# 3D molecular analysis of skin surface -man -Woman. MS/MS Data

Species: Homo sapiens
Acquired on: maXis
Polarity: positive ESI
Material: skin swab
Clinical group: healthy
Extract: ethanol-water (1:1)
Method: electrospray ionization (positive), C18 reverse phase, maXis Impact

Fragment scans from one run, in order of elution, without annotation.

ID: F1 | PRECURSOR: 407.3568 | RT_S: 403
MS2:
[148.984,106]
[228.157,116]
[230.846,118]
[252.070,111]
[283.108,120]
[326.114,125]
[346.312,310]
[367.105,173]
[369.118,120]
[407.359,999]

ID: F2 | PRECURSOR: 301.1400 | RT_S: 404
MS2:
[141.056,147]
[156.145,154]
[220.986,158]
[250.788,150]
[257.244,281]
[265.247,193]
[285.282,158]
[298.361,170]
[299.221,127]
[301.139,999]

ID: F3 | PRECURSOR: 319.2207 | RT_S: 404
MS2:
[96.931,84]
[151.098,173]
[167.079,165]
[197.111,169]
[203.818,132]
[279.003,177]
[301.135,28]
[317.206,217]
[319.223,999]

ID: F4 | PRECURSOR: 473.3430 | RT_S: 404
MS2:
[142.096,134]
[270.990,134]
[279.113,125]
[313.232,131]
[341.318,128]
[359.216,137]
[424.212,109]
[470.372,128]
[471.325,169]
[473.346,999]

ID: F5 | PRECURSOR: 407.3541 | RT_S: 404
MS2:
[107.069,292]
[157.017,280]
[167.069,286]
[184.077,292]
[239.142,280]
[337.229,415]
[346.307,327]
[368.120,298]
[405.324,292]
[407.360,999]

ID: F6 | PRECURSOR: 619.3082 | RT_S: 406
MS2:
[237.065,148]
[239.081,133]
[265.100,115]
[283.109,146]
[331.176,96]
[499.359,198]
[516.357,112]
[597.686,101]
[617.328,97]
[619.309,999]

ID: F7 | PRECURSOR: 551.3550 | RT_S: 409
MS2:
[105.077,166]
[111.043,152]
[111.119,159]
[127.038,162]
[287.156,169]
[288.150,156]
[342.250,166]
[473.347,162]
[548.646,169]
[551.356,999]

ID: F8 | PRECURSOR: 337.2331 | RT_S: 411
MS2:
[194.160,85]
[206.254,99]
[225.008,83]
[240.171,103]
[241.051,93]
[303.103,81]
[320.296,85]
[321.337,91]
[335.263,97]
[337.232,999]

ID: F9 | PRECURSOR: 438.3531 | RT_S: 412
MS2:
[132.101,181]
[133.085,88]
[177.115,110]
[294.215,79]
[297.186,80]
[297.258,82]
[297.674,99]
[343.192,97]
[404.282,93]
[438.355,999]

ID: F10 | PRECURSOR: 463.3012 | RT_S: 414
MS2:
[158.066,105]
[188.099,100]
[195.958,139]
[210.117,156]
[325.226,103]
[382.171,94]
[410.187,111]
[456.173,94]
[457.306,176]
[463.304,999]

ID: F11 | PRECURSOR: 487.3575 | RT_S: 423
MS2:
[226.955,31]
[254.140,32]
[387.230,31]
[399.204,32]
[445.217,39]
[453.778,35]
[461.694,35]
[480.564,32]
[485.356,35]
[487.357,999]

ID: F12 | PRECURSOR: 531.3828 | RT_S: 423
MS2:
[92.085,41]
[117.090,40]
[243.933,35]
[312.187,41]
[322.297,33]
[405.833,35]
[466.174,38]
[528.841,44]
[529.344,53]
[531.384,999]

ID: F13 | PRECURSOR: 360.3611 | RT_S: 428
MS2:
[159.119,75]
[268.301,72]
[281.236,102]
[291.151,73]
[325.668,72]
[341.351,78]
[347.813,73]
[358.372,119]
[358.402,75]
[360.361,999]

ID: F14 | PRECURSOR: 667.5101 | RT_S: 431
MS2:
[325.200,316]
[339.261,632]
[340.251,308]
[341.260,501]
[348.233,341]
[351.248,999]
[352.256,535]
[373.193,384]
[664.419,421]
[664.466,860]

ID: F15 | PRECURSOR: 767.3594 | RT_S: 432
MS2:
[330.232,163]
[361.232,270]
[363.252,195]
[365.137,999]
[366.138,160]
[367.144,253]
[425.214,685]
[426.216,343]
[765.413,285]
[765.518,200]

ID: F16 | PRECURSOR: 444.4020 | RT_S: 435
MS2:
[119.080,136]
[293.185,136]
[311.298,240]
[315.119,172]
[325.308,243]
[327.229,208]
[389.332,143]
[390.846,146]
[442.384,230]
[444.407,999]

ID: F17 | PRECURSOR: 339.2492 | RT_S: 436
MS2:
[97.106,115]
[106.962,106]
[149.011,103]
[156.957,118]
[193.049,101]
[273.176,101]
[322.200,91]
[336.938,101]
[337.103,459]
[339.249,999]

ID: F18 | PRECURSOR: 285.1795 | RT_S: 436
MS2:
[117.077,137]
[164.152,137]
[172.134,100]
[206.190,183]
[225.205,150]
[265.150,171]
[275.249,216]
[283.221,179]
[285.181,999]

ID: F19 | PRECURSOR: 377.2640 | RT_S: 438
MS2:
[133.085,335]
[153.017,267]
[165.051,236]
[195.126,316]
[297.149,285]
[297.183,261]
[334.153,273]
[349.180,316]
[375.257,242]
[377.265,999]

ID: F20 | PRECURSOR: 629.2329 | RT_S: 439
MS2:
[171.110,101]
[181.103,82]
[222.154,84]
[427.362,85]
[468.335,93]
[469.809,131]
[570.396,91]
[626.396,97]
[627.392,82]
[629.234,999]

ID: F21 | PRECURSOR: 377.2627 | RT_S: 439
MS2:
[133.081,229]
[177.110,229]
[195.120,380]
[196.123,270]
[240.875,229]
[308.163,229]
[309.107,224]
[326.085,229]
[342.371,239]
[377.265,999]

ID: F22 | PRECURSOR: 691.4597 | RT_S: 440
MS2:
[184.066,524]
[339.251,574]
[398.238,574]
[427.214,549]
[479.230,549]
[508.414,637]
[549.756,774]
[673.440,686]
[688.225,537]
[689.430,999]

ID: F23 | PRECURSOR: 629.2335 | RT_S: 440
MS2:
[121.063,64]
[201.130,72]
[219.141,61]
[261.099,65]
[290.255,78]
[305.861,61]
[327.208,62]
[435.208,62]
[605.086,68]
[629.235,999]

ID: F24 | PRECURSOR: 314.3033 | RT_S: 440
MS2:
[105.031,315]
[106.032,157]
[149.057,147]
[265.296,168]
[269.090,140]
[271.242,188]
[297.286,298]
[312.145,144]
[312.364,999]
[314.302,506]

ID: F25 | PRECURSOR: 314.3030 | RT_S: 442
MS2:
[155.142,232]
[164.152,204]
[267.160,188]
[273.174,485]
[285.161,224]
[287.137,179]
[296.278,228]
[297.264,192]
[312.300,179]
[312.360,999]

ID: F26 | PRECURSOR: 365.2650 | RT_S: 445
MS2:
[110.978,114]
[203.026,136]
[207.815,103]
[225.779,90]
[285.141,125]
[322.802,92]
[342.202,97]
[363.249,97]
[363.302,119]
[365.266,999]

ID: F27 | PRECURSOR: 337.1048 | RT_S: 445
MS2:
[149.096,159]
[167.103,80]
[180.926,67]
[228.924,48]
[253.101,105]
[295.217,67]
[317.201,105]
[335.187,111]
[335.258,102]
[337.103,999]

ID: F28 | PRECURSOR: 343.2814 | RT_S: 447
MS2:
[146.059,342]
[152.167,321]
[163.076,615]
[233.224,300]
[234.230,391]
[251.234,999]
[290.255,314]
[301.678,398]
[325.269,419]
[325.360,293]

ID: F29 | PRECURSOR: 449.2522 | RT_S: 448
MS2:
[136.050,98]
[137.132,96]
[202.088,121]
[203.099,85]
[224.080,92]
[269.279,92]
[285.191,90]
[330.163,100]
[369.297,999]
[429.315,102]

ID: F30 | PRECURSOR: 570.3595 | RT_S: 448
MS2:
[111.110,852]
[239.031,749]
[247.130,705]
[287.164,764]
[366.175,808]
[432.289,749]
[491.274,837]
[513.345,734]
[555.934,881]
[567.370,999]

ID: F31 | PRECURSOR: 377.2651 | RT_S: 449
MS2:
[133.085,191]
[147.117,175]
[188.079,159]
[239.228,127]
[312.187,115]
[314.911,151]
[337.198,56]
[356.268,195]
[356.751,231]
[377.267,999]

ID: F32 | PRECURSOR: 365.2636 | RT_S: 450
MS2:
[122.092,156]
[177.807,134]
[191.028,128]
[221.096,172]
[256.230,175]
[292.140,128]
[304.002,131]
[343.392,122]
[355.048,131]
[365.266,999]

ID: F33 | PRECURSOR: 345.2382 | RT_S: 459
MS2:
[92.056,125]
[157.052,108]
[163.073,150]
[195.176,139]
[233.080,130]
[307.270,136]
[321.222,158]
[324.254,117]
[341.230,133]
[345.238,999]

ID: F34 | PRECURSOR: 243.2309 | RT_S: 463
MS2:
[103.076,197]
[121.096,160]
[126.100,177]
[139.113,193]
[153.124,193]
[177.155,156]
[199.240,234]
[205.201,169]
[223.212,247]
[243.229,999]

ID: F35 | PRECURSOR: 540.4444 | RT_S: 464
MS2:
[97.102,204]
[221.141,408]
[327.199,320]
[328.201,212]
[523.421,931]
[524.415,200]
[525.434,348]
[537.382,224]
[538.330,456]
[540.444,999]

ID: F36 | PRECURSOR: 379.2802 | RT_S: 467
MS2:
[103.081,128]
[174.936,137]
[181.864,143]
[209.142,152]
[237.182,182]
[295.104,149]
[339.170,122]
[353.063,125]
[359.185,161]
[379.279,999]

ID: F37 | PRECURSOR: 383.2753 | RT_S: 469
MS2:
[107.084,151]
[201.155,151]
[270.328,169]
[284.261,180]
[313.211,155]
[365.300,176]
[376.994,176]
[379.444,147]
[381.256,201]
[383.275,999]

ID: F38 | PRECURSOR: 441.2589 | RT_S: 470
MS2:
[158.106,529]
[177.174,393]
[235.130,359]
[276.274,350]
[287.269,376]
[293.169,359]
[307.210,341]
[381.249,376]
[439.282,504]
[439.310,999]

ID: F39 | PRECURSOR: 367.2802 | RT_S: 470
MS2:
[199.028,90]
[219.793,92]
[240.174,100]
[287.124,90]
[324.334,90]
[334.131,92]
[343.285,87]
[365.135,999]
[365.257,150]
[367.281,521]

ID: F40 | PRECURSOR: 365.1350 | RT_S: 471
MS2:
[98.085,71]
[185.978,64]
[208.938,75]
[233.077,67]
[273.321,68]
[281.953,73]
[320.228,68]
[326.211,78]
[343.189,84]
[365.135,999]

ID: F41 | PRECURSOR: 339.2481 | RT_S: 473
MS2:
[224.280,73]
[252.914,105]
[257.736,73]
[304.220,69]
[307.932,75]
[319.299,109]
[337.102,384]
[337.192,71]
[337.259,148]
[339.249,999]

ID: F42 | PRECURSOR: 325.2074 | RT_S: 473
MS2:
[137.183,704]
[145.003,720]
[197.033,770]
[223.172,868]
[229.216,819]
[233.828,934]
[271.255,720]
[279.227,999]
[281.229,770]
[285.281,803]

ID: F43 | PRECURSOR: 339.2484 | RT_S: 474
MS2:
[151.029,108]
[185.205,89]
[191.030,125]
[223.208,119]
[251.886,119]
[275.117,125]
[337.105,623]
[337.271,111]
[337.304,95]
[339.245,999]

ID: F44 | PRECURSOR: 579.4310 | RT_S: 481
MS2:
[166.090,251]
[301.211,999]
[302.206,485]
[366.277,255]
[421.234,230]
[513.352,292]
[536.341,321]
[573.884,456]
[576.392,280]
[577.368,337]

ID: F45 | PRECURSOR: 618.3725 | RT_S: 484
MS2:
[202.240,287]
[317.165,341]
[457.866,305]
[523.427,347]
[584.382,999]
[584.884,610]
[585.386,550]
[586.377,299]
[614.438,299]
[615.411,592]

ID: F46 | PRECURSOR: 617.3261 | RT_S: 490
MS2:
[134.989,279]
[322.172,216]
[329.197,212]
[339.277,237]
[375.195,220]
[400.215,220]
[474.324,216]
[613.432,271]
[615.409,402]
[617.331,999]

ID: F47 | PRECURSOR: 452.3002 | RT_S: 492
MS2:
[109.095,106]
[128.118,116]
[133.094,100]
[210.148,120]
[412.257,113]
[441.796,104]
[443.316,106]
[449.284,102]
[450.299,152]
[452.301,999]

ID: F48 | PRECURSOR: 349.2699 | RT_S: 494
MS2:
[144.081,65]
[153.089,59]
[235.123,63]
[235.239,92]
[239.043,80]
[250.744,94]
[283.158,68]
[308.250,96]
[315.349,57]
[349.270,999]

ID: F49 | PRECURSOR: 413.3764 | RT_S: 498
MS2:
[105.077,314]
[135.123,371]
[199.086,333]
[201.161,314]
[247.211,307]
[247.236,512]
[338.691,327]
[395.367,634]
[396.367,474]
[413.376,999]

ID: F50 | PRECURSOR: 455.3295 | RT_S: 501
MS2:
[107.084,109]
[141.132,112]
[142.934,112]
[153.091,122]
[171.116,132]
[309.691,112]
[311.157,119]
[326.300,112]
[363.745,122]
[455.334,999]

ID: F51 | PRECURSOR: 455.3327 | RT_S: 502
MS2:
[95.086,119]
[251.053,119]
[317.928,134]
[318.187,126]
[350.293,180]
[427.337,172]
[441.470,203]
[452.393,142]
[453.328,999]
[455.333,501]

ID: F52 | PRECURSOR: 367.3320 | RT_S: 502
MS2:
[129.079,117]
[145.106,147]
[163.044,133]
[199.151,119]
[245.964,119]
[249.259,114]
[263.274,128]
[348.181,112]
[365.135,999]
[367.329,347]

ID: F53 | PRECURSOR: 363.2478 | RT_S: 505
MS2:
[149.020,453]
[158.963,462]
[215.274,472]
[226.954,721]
[249.083,527]
[255.227,453]
[339.225,407]
[345.249,601]
[361.274,453]
[363.248,999]

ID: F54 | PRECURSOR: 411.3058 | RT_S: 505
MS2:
[230.840,605]
[298.337,560]
[299.338,878]
[301.214,605]
[371.188,590]
[379.878,893]
[384.450,605]
[391.337,999]
[396.425,878]
[408.873,590]

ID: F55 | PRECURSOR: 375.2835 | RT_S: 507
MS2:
[95.098,151]
[107.067,113]
[151.097,166]
[250.139,170]
[332.289,162]
[342.864,166]
[343.321,192]
[373.258,106]
[373.316,140]
[375.286,999]

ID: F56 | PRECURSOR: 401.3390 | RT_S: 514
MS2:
[105.075,260]
[108.087,266]
[117.850,324]
[141.134,292]
[175.105,260]
[198.129,292]
[283.265,480]
[347.305,266]
[368.280,357]
[401.342,999]

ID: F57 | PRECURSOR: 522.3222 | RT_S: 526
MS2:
[387.097,86]
[480.111,80]
[488.257,101]
[488.330,999]
[488.831,363]
[489.340,103]
[489.841,101]
[490.342,88]
[490.837,94]
[519.306,110]

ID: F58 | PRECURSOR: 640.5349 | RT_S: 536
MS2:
[226.951,275]
[275.854,265]
[371.293,250]
[403.235,255]
[570.843,245]
[604.920,270]
[605.395,245]
[623.511,556]
[624.503,301]
[640.534,999]

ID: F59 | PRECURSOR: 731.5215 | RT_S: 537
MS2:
[175.037,278]
[184.880,266]
[199.941,259]
[226.952,278]
[365.136,341]
[573.429,272]
[696.013,266]
[704.958,278]
[729.487,272]
[731.521,999]

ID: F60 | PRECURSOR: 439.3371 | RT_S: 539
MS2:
[215.828,104]
[226.941,133]
[251.211,115]
[251.234,136]
[297.235,136]
[327.226,125]
[421.322,104]
[422.215,102]
[422.333,104]
[439.337,999]

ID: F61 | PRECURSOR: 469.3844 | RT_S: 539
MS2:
[95.081,148]
[225.086,181]
[239.219,137]
[414.257,166]
[427.281,159]
[437.903,166]
[466.359,185]
[467.311,141]
[467.431,170]
[469.385,999]

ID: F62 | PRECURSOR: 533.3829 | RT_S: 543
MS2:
[202.960,175]
[221.145,154]
[280.260,158]
[281.258,179]
[294.279,166]
[334.825,146]
[510.695,225]
[531.345,779]
[531.844,524]
[533.380,999]

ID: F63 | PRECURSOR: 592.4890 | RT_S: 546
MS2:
[120.986,371]
[135.042,407]
[171.143,416]
[184.888,371]
[236.126,389]
[320.861,398]
[349.902,557]
[556.830,477]
[590.886,610]
[592.494,999]

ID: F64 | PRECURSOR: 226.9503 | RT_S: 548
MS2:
[153.064,318]
[158.962,999]
[163.174,200]
[184.986,227]
[187.136,372]
[225.107,454]
[225.199,381]

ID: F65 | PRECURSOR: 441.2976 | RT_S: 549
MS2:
[209.169,145]
[245.194,112]
[264.118,148]
[395.812,108]
[401.299,135]
[411.051,125]
[438.361,89]
[439.191,105]
[439.345,227]
[441.298,999]

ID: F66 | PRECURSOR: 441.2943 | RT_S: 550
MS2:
[234.011,235]
[246.745,161]
[303.259,208]
[348.251,375]
[437.177,168]
[438.464,168]
[438.772,282]
[439.248,268]
[439.336,677]
[441.294,999]

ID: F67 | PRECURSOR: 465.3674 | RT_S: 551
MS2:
[189.085,125]
[334.877,105]
[351.283,112]
[363.176,130]
[380.317,107]
[408.249,123]
[417.470,123]
[429.223,112]
[463.294,118]
[465.367,999]

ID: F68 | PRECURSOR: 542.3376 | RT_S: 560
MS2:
[136.013,510]
[145.101,489]
[158.966,543]
[226.948,999]
[270.977,445]
[271.190,478]
[278.094,456]
[472.930,500]
[473.826,445]
[540.388,434]

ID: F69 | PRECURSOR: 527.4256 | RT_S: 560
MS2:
[107.082,174]
[455.130,160]
[488.425,167]
[524.361,430]
[524.411,160]
[524.857,203]
[525.395,363]
[525.423,213]
[525.832,174]
[527.429,999]

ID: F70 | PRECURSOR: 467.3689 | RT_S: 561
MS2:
[158.964,95]
[213.152,103]
[226.950,110]
[411.354,91]
[429.415,103]
[443.897,98]
[465.150,93]
[465.331,103]
[465.367,252]
[467.369,999]

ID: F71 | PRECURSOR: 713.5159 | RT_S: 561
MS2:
[226.950,74]
[291.852,95]
[367.247,79]
[452.380,92]
[510.433,85]
[567.456,169]
[681.984,84]
[709.488,82]
[710.488,93]
[713.520,999]

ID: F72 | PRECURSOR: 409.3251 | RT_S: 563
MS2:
[117.958,121]
[158.971,89]
[216.919,94]
[218.864,119]
[226.953,57]
[297.908,62]
[317.070,114]
[331.024,94]
[373.178,50]
[409.329,999]

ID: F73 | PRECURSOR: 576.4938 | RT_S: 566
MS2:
[279.230,115]
[319.186,89]
[365.141,100]
[405.345,106]
[439.158,91]
[515.201,85]
[573.377,111]
[573.410,98]
[574.560,111]
[576.497,999]

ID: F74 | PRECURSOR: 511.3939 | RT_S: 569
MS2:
[142.937,386]
[144.938,166]
[226.940,156]
[411.296,149]
[471.332,177]
[493.380,149]
[508.849,174]
[509.378,489]
[509.604,149]
[511.396,999]

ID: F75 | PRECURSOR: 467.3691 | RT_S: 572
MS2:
[206.935,203]
[226.951,221]
[265.961,203]
[316.694,158]
[325.259,203]
[368.291,199]
[397.210,163]
[398.151,212]
[465.374,448]
[467.369,999]

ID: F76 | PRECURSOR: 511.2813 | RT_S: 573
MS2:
[135.116,200]
[142.939,999]
[144.934,253]
[159.807,234]
[226.960,390]
[264.939,175]
[311.891,219]
[362.922,190]
[413.264,190]
[441.165,195]

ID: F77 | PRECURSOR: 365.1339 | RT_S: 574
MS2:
[158.962,107]
[159.961,43]
[175.095,48]
[226.954,320]
[299.714,45]
[349.169,68]
[352.775,54]
[363.142,43]
[363.235,43]
[365.133,999]

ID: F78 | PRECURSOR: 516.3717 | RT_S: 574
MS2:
[142.944,324]
[206.249,271]
[226.946,430]
[242.922,483]
[283.265,324]
[379.937,298]
[497.811,324]
[513.403,304]
[514.382,384]
[516.373,999]

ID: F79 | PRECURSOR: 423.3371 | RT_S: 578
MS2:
[218.908,330]
[226.954,367]
[288.146,312]
[294.933,247]
[421.240,431]
[421.306,440]
[423.332,999]

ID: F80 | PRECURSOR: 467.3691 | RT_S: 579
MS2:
[187.986,66]
[226.953,180]
[259.114,55]
[263.141,70]
[309.194,56]
[367.356,70]
[393.332,68]
[441.228,61]
[447.479,75]
[467.370,999]

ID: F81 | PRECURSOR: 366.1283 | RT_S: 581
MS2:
[126.891,596]
[158.963,826]
[158.991,769]
[214.123,576]
[226.941,999]
[227.961,576]
[243.102,634]
[301.211,711]
[324.319,691]
[362.179,596]

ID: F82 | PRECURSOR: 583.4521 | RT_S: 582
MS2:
[158.956,96]
[226.949,167]
[516.276,110]
[554.312,94]
[562.542,110]
[580.707,188]
[581.085,104]
[581.391,130]
[581.898,304]
[583.456,999]

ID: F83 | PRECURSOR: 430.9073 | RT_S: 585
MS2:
[90.864,109]
[158.964,100]
[226.953,999]
[229.958,84]
[294.937,220]
[311.295,138]
[315.240,104]
[342.260,116]
[362.928,222]
[429.328,217]

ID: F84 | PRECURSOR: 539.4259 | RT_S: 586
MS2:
[200.955,232]
[264.923,237]
[470.335,232]
[506.508,331]
[517.950,302]
[536.362,247]
[537.377,203]
[537.440,208]
[537.865,406]
[539.424,999]

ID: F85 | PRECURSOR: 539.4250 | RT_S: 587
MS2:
[134.998,153]
[226.958,388]
[249.014,210]
[336.925,169]
[404.924,215]
[504.308,223]
[537.376,145]
[537.668,231]
[537.875,355]
[539.425,999]

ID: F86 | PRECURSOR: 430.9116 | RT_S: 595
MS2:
[137.909,77]
[155.922,76]
[158.966,76]
[184.886,63]
[226.951,999]
[227.959,79]
[292.903,68]
[311.289,72]
[311.330,82]
[362.925,174]

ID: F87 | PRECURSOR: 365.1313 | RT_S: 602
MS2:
[153.927,107]
[158.958,78]
[197.925,84]
[259.159,89]
[279.908,91]
[285.164,71]
[310.961,80]
[341.237,84]
[362.243,87]
[365.134,999]

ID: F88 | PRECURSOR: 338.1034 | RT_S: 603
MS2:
[123.117,489]
[131.976,408]
[159.016,500]
[227.865,428]
[268.721,418]
[274.738,428]
[285.218,642]
[291.878,428]
[292.065,459]
[338.107,999]

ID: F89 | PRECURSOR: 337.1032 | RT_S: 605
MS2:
[194.926,205]
[205.780,163]
[213.160,149]
[218.902,85]
[228.075,71]
[241.109,347]
[258.257,290]
[290.163,319]
[335.219,227]
[337.102,999]
